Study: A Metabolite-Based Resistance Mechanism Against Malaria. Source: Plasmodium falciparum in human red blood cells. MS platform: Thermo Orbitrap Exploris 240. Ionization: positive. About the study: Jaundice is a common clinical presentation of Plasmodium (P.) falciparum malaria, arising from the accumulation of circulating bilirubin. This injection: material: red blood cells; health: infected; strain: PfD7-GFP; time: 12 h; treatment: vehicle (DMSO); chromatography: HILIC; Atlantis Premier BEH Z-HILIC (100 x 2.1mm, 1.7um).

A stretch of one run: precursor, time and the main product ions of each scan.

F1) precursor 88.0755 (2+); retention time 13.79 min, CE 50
43.0178 23
46.8974 8
47.8512 8
70.0650 52
71.0491 13
88.0756 100
96.5259 9
115.7047 9
127.1186 7

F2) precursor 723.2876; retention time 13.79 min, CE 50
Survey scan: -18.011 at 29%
86.0966 46
110.0713 100
165.1646 34
239.2120 41
457.5211 40

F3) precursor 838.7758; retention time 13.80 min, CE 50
477.4351 100
591.6192 85

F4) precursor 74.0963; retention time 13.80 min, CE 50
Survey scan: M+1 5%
46.0650 10
74.0964 100

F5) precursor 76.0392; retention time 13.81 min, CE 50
52.0689 37
58.7766 40
59.9815 41
63.3651 42
76.0395 100

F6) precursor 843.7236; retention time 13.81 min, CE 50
437.5540 91
463.6939 89
544.7264 85
570.2829 85
577.2026 87
632.1971 94
677.4544 84
795.3612 84
825.4150 100
837.8377 99

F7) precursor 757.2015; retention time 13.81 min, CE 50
756.5539 100
1035.2012 100
1708.8870 80
1964.7311 96

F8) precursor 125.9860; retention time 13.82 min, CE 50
50.4672 70
53.6455 64
54.5988 66
72.6266 70
79.2627 74
84.9596 96
108.0450 100

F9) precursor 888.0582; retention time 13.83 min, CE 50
94.1864 81
94.2296 76
110.0711 100
210.2955 75
228.4353 73
423.2870 80
846.8210 71

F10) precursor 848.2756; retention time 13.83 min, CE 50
110.0713 100
129.1017 34
145.8602 21
395.4388 21

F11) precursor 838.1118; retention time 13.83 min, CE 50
91.2868 63
98.7692 62
110.0713 100
169.5088 64
192.5264 56
231.5571 79
549.5335 85

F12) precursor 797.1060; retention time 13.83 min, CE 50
654.3599 74
767.4386 100
